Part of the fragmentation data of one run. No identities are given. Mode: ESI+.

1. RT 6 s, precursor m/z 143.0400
120.0235 : 100, 84.9597 : 83, 79.0180 : 39, 88.0231 : 19, 97.0075 : 17,
102.9701 : 16, 102.0129 : 8, 70.0128 : 6, 120.9806 : 5, 56.9652 : 5,
78.9972 : 4

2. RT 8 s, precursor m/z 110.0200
87.0040 : 100, 96.0091 : 14, 88.0040 : 8, 79.0179 : 8, 77.9989 : 7,
88.0232 : 7, 56.9652 : 6, 97.0097 : 5

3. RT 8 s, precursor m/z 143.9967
84.9597 : 100, 122.0191 : 54, 120.0235 : 43, 102.9702 : 19, 97.0075 : 13,
120.9807 : 7, 79.0180 : 4

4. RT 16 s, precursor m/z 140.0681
140.0680 : 100, 74.0966 : 64, 116.9657 : 32, 116.9719 : 20, 100.0242 : 11,
56.9652 : 8, 80.9451 : 6, 114.0888 : 5, 57.9352 : 4, 118.0347 : 4

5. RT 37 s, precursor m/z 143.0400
120.0236 : 100, 84.9598 : 69, 97.0076 : 18, 102.9702 : 12, 79.0180 : 8,
102.0130 : 8, 78.9972 : 5, 120.9809 : 5

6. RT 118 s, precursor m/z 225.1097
225.1093 : 100, 162.0077 : 54, 84.9598 : 34, 160.9869 : 26, 101.9498 : 26,
143.9967 : 26, 72.9374 : 14, 113.9640 : 11, 159.9695 : 10, 119.9602 : 7,
142.9606 : 7, 73.9375 : 6, 118.0531 : 6, 67.0440 : 6

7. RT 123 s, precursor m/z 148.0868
148.0866 : 100, 124.0150 : 14, 130.9662 : 13, 107.9504 : 13, 97.0076 : 12,
89.9398 : 10, 121.0284 : 10, 125.9607 : 10, 88.9526 : 10, 120.0234 : 5,
130.0080 : 5, 84.0445 : 3, 130.0280 : 3, 69.9492 : 2

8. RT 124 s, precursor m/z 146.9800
123.9642 : 100, 124.0148 : 88, 122.0193 : 26, 64.9276 : 16, 123.0227 : 13,
142.0255 : 11, 97.0077 : 8, 105.9538 : 8, 146.9800 : 7, 64.9550 : 7

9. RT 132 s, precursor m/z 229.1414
229.1410 : 100, 109.1010 : 5, 70.0655 : 4, 161.9427 : 4, 56.8902 : 3,
58.0343 : 3, 65.0347 : 3, 57.9219 : 2

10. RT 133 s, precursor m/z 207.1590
84.9597 : 100, 143.9967 : 35, 125.9861 : 18, 102.9701 : 15, 115.9639 : 11,
120.9807 : 6, 165.1132 : 4

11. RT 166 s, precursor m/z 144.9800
121.9660 : 100, 62.9294 : 16, 144.9820 : 12, 103.9554 : 12

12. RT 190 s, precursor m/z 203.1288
203.1309 : 100, 162.1022 : 27, 163.0976 : 19, 186.1023 : 18, 111.9683 : 16,
122.0711 : 14, 163.0862 : 10, 146.0712 : 7, 187.0976 : 7, 161.1073 : 6,
163.1099 : 5, 121.0762 : 5, 175.0977 : 4, 109.0760 : 3

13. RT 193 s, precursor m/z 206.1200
115.9641 : 100, 133.9746 : 33, 206.1172 : 19, 58.0655 : 18, 165.1136 : 16,
184.0015 : 14, 156.9906 : 12, 148.0868 : 11, 116.0526 : 11, 124.0868 : 10,
164.1182 : 9, 113.9639 : 8, 123.0441 : 7, 189.0905 : 7

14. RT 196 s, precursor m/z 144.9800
121.9660 : 100, 62.9294 : 16, 144.9820 : 13, 103.9554 : 12

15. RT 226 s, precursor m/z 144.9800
121.9661 : 100, 62.9294 : 19, 103.9555 : 12, 144.9820 : 12

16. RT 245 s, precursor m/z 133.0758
89.0020 : 100, 133.0758 : 79, 98.0072 : 61, 117.9595 : 23, 90.0006 : 16,
110.0599 : 13, 99.0060 : 7, 112.0177 : 5, 88.0045 : 4, 101.0118 : 4

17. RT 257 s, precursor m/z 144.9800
121.9660 : 100, 62.9294 : 19, 144.9819 : 12, 103.9554 : 12

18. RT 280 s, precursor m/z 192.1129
192.1116 : 100, 150.1024 : 51, 151.0861 : 34, 151.0969 : 13, 150.0656 : 11,
109.0758 : 10, 151.1230 : 9, 152.0817 : 8, 175.0857 : 8, 149.0820 : 7,
164.1185 : 7, 133.0758 : 7, 148.0872 : 7, 174.1028 : 6

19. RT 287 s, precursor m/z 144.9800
121.9660 : 100, 62.9294 : 17, 144.9820 : 13, 103.9554 : 12

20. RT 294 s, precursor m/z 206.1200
115.9640 : 100, 133.9745 : 38, 206.1175 : 13, 165.1135 : 13, 184.0017 : 12,
156.9905 : 10, 58.0655 : 8, 165.9907 : 7, 116.0528 : 6, 164.1185 : 5,
124.0868 : 4, 116.9717 : 4

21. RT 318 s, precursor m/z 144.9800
121.9660 : 100, 62.9294 : 16, 144.9820 : 12, 103.9554 : 11

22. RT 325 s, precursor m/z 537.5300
282.2784 : 100, 281.2940 : 30, 299.3044 : 25, 283.2818 : 5, 282.3079 : 4

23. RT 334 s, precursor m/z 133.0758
89.0019 : 100, 133.0758 : 92, 98.0072 : 67, 117.9593 : 22, 110.0599 : 17,
90.0007 : 15, 112.0178 : 14, 99.0058 : 12, 101.0108 : 5, 79.9970 : 4,
88.0043 : 4

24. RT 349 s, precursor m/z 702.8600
226.9513 : 100, 158.9639 : 56, 90.9765 : 51, 362.9256 : 11, 294.9384 : 4

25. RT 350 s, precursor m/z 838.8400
226.9513 : 100, 158.9639 : 49, 90.9765 : 36, 362.9261 : 16, 430.9130 : 7

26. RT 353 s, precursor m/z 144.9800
121.9660 : 100, 62.9294 : 19, 144.9819 : 12, 103.9554 : 12

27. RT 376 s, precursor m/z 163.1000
100.0242 : 100, 118.0348 : 36, 163.0976 : 28, 82.0138 : 17, 140.0296 : 13,
123.0401 : 12, 121.9577 : 11, 141.0508 : 6, 140.9722 : 5, 113.9635 : 4

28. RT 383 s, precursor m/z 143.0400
79.0180 : 100, 88.0231 : 42, 70.0128 : 22, 120.0235 : 12, 56.9652 : 9,
84.9597 : 6

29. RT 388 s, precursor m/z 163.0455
100.0243 : 100, 140.0297 : 73, 163.0459 : 45, 118.0348 : 41, 139.9820 : 26,
82.0138 : 17, 121.9575 : 12, 140.9721 : 11, 116.9661 : 9, 84.9597 : 7,
122.0190 : 7, 123.0403 : 6

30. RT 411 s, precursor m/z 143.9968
84.9597 : 100, 122.0191 : 63, 120.0235 : 56, 102.9702 : 21, 97.0075 : 15,
79.0180 : 12, 88.0231 : 7, 120.9807 : 7, 102.0129 : 4

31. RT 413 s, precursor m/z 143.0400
120.0236 : 100, 84.9598 : 68, 79.0180 : 24, 97.0076 : 18, 102.9702 : 13,
88.0232 : 12, 102.0130 : 8, 120.9808 : 5, 78.9971 : 4, 143.0398 : 4

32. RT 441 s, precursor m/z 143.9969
84.9598 : 100, 122.0192 : 51, 120.0235 : 39, 102.9702 : 18, 97.0076 : 11,
79.0180 : 10, 120.9809 : 7, 88.0232 : 6

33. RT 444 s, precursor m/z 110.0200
87.0041 : 100, 96.0092 : 12, 88.0231 : 11, 79.0181 : 11, 56.9653 : 10,
88.0042 : 9, 97.0095 : 7

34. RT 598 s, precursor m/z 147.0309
124.0149 : 100, 123.9643 : 91, 97.0077 : 27, 128.9507 : 24, 122.0193 : 23,
123.0229 : 18, 105.9541 : 12, 142.0256 : 11, 88.9525 : 11, 64.9276 : 11,
120.0234 : 9, 88.9684 : 4, 147.0312 : 4

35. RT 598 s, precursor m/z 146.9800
124.0149 : 100, 123.9643 : 79, 128.9505 : 26, 122.0191 : 25, 97.0075 : 18,
64.9276 : 16, 123.0230 : 13, 142.0260 : 9, 88.9525 : 9, 105.9539 : 7,
120.0238 : 4

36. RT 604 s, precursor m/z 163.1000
100.0243 : 100, 163.0977 : 36, 118.0349 : 34, 139.9821 : 19, 140.0299 : 19,
82.0137 : 16, 123.0406 : 8, 116.9658 : 7, 141.0503 : 5

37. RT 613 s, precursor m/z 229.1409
229.1416 : 100, 163.2129 : 4, 139.0729 : 3

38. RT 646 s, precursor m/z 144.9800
121.9661 : 100, 62.9294 : 17, 103.9555 : 13, 144.9821 : 13

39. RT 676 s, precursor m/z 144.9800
121.9661 : 100, 62.9294 : 16, 144.9821 : 14, 103.9555 : 12

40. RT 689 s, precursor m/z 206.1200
115.9641 : 100, 133.9746 : 35, 184.0014 : 14, 156.9905 : 12, 165.1133 : 11,
165.9908 : 8, 116.0531 : 7, 58.0656 : 7, 148.0871 : 5, 164.1186 : 5

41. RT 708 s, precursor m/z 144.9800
121.9661 : 100, 62.9294 : 18, 144.9821 : 13, 103.9555 : 13

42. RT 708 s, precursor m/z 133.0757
89.0020 : 100, 98.0072 : 58, 133.0760 : 31, 117.9594 : 24, 90.0006 : 13,
112.0178 : 11, 99.0059 : 10, 88.0043 : 6, 101.0111 : 6, 110.0602 : 5,
118.9676 : 5, 97.0094 : 4, 119.9572 : 4

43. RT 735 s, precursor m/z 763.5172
101.0709 : 100, 59.0608 : 34, 60.0448 : 11

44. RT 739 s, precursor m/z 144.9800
121.9660 : 100, 62.9294 : 18, 103.9555 : 13, 144.9820 : 12

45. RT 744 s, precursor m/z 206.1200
115.9640 : 100, 133.9745 : 40, 184.0013 : 15, 156.9904 : 12, 206.1173 : 10,
165.1132 : 10, 116.0528 : 9, 165.9912 : 7, 58.0655 : 7, 164.1184 : 5,
116.9717 : 5, 123.0440 : 4

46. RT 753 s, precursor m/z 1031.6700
90.9765 : 100, 158.9641 : 54, 226.9527 : 33, 951.0295 : 7, 939.5363 : 6,
384.0961 : 6, 452.7251 : 6, 813.5826 : 5, 780.9620 : 5, 416.9644 : 5

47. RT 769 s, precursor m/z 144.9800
121.9661 : 100, 62.9294 : 18, 144.9820 : 14, 103.9555 : 12

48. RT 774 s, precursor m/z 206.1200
115.9640 : 100, 133.9745 : 38, 206.1174 : 20, 165.1136 : 15, 184.0016 : 14,
58.0655 : 13, 156.9907 : 11, 116.0529 : 11, 164.1185 : 9, 123.0441 : 8,
165.9914 : 8

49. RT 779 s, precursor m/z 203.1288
203.1309 : 100, 186.1025 : 27, 162.1025 : 22, 161.1068 : 9, 163.0980 : 7,
121.0763 : 7, 162.0663 : 7, 148.0865 : 6, 122.0714 : 5, 162.0537 : 5

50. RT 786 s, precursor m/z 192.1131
192.1116 : 100, 150.1025 : 59, 109.0761 : 11, 151.0975 : 10, 133.0758 : 10,
151.0864 : 9, 110.0597 : 7, 124.0865 : 7, 151.1094 : 6, 175.0858 : 6,
151.1227 : 6, 148.0865 : 5, 77.9095 : 5, 174.1028 : 5

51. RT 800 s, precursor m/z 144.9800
121.9660 : 100, 62.9294 : 18, 144.9820 : 13, 103.9554 : 12

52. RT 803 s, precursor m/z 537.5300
282.2783 : 100, 281.2952 : 29, 299.3060 : 25, 283.2821 : 8, 95.0856 : 5,
57.0702 : 5, 300.3081 : 4

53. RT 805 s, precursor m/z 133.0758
133.0759 : 100, 89.0019 : 96, 98.0072 : 70, 117.9593 : 32, 110.0598 : 21,
90.0006 : 20, 112.0179 : 15, 99.0059 : 12, 89.0597 : 10, 101.0106 : 5,
88.0045 : 4

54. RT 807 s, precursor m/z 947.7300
90.9765 : 100, 158.9643 : 55, 101.0709 : 26, 226.9514 : 15, 711.3609 : 9,
576.6383 : 7, 157.9490 : 7, 89.1174 : 6, 202.9934 : 6, 91.9196 : 6,
69.9331 : 5, 71.0199 : 5, 59.0607 : 5

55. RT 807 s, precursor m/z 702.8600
226.9514 : 100, 158.9640 : 71, 90.9767 : 54, 362.9272 : 15

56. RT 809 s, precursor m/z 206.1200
115.9640 : 100, 133.9745 : 29, 206.1176 : 21, 165.1130 : 18, 116.0528 : 16,
184.0015 : 15, 156.9907 : 12, 58.0655 : 12, 124.0868 : 7, 123.0439 : 7,
164.1182 : 6, 148.0867 : 6, 149.0598 : 5

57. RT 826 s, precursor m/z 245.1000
245.1001 : 100, 204.0740 : 54, 203.1295 : 9, 204.1130 : 4, 186.1028 : 4,
163.0977 : 4, 136.0874 : 4, 203.0928 : 3, 162.1020 : 3, 109.0761 : 3,
124.0872 : 3, 202.1339 : 3, 233.1627 : 3, 121.0758 : 2

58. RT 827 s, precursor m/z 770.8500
226.9515 : 100, 158.9641 : 64, 90.9766 : 57, 362.9266 : 11, 294.9377 : 5,
430.9121 : 4, 81.0700 : 4, 95.0855 : 4

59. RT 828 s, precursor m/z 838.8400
226.9514 : 100, 158.9640 : 53, 90.9765 : 38, 362.9262 : 19, 430.9124 : 8,
294.9382 : 5

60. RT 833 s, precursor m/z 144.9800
121.9661 : 100, 62.9294 : 16, 144.9820 : 13, 103.9555 : 12

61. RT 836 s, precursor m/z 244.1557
244.1577 : 100, 186.1023 : 18, 204.0750 : 10, 162.1027 : 10, 203.1292 : 10,
180.9552 : 8, 116.9514 : 7, 114.9553 : 5, 227.0940 : 5, 161.0819 : 5,
163.0981 : 5, 121.0753 : 5, 50.9836 : 4

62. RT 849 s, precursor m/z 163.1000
100.0243 : 100, 163.0976 : 40, 118.0348 : 36, 82.0139 : 17, 123.0402 : 12,
113.9636 : 7, 140.9723 : 6, 121.9574 : 5

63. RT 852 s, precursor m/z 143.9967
79.0180 : 100, 88.0231 : 34, 70.0128 : 24, 56.9652 : 11, 84.9597 : 4,
121.9660 : 4

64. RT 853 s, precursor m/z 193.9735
135.0440 : 100, 71.9521 : 64, 111.9683 : 51, 130.9889 : 36, 58.0656 : 32,
112.9783 : 27, 129.9789 : 27, 111.9843 : 12, 70.9421 : 9, 146.9739 : 6,
112.9665 : 6, 130.0169 : 6, 152.9950 : 5, 148.9769 : 5

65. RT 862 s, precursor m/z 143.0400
79.0180 : 100, 88.0231 : 40, 70.0128 : 21, 56.9652 : 10, 120.0234 : 9,
84.9597 : 6

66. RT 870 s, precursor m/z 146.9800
123.9643 : 100, 124.0148 : 98, 122.0191 : 41, 123.0228 : 23, 128.9508 : 21,
97.0076 : 17, 64.9276 : 14, 105.9538 : 12, 142.0255 : 11, 146.9806 : 10,
64.9551 : 10, 88.9527 : 6

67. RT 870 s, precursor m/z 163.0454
100.0242 : 100, 140.0297 : 60, 163.0459 : 35, 118.0347 : 33, 139.9819 : 27,
82.0139 : 16, 123.0401 : 12, 116.9661 : 11, 121.9578 : 9, 140.9720 : 9,
80.9451 : 5, 84.9597 : 5, 122.0192 : 5

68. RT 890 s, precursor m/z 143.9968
84.9598 : 100, 122.0191 : 64, 120.0235 : 52, 102.9702 : 20, 97.0076 : 15,
79.0180 : 11, 88.0231 : 6, 120.9808 : 6

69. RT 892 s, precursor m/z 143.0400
120.0235 : 100, 84.9597 : 74, 97.0075 : 19, 79.0180 : 16, 102.9702 : 15,
88.0231 : 8, 102.0129 : 8, 120.9808 : 5

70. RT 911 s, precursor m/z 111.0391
87.0040 : 100, 70.9420 : 85, 88.0230 : 49, 79.0180 : 44, 56.9652 : 40,
88.0042 : 38, 88.9521 : 32, 97.0097 : 31, 70.9580 : 19, 94.0287 : 8,
70.0126 : 6, 106.9629 : 5, 89.0020 : 5, 68.0497 : 5

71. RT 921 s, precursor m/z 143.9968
84.9597 : 100, 122.0191 : 56, 120.0235 : 37, 102.9702 : 18, 79.0180 : 12,
97.0075 : 11, 120.9808 : 7, 88.0231 : 6

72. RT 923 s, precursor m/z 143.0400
120.0235 : 100, 84.9597 : 79, 97.0075 : 18, 102.9702 : 14, 102.0129 : 7,
120.9807 : 6

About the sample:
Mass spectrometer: Q Exactive
This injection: run type: blank; method: C18 RP-UHPLC positive, Q Exactive
Dataset: cheese cultures - Jan 2018
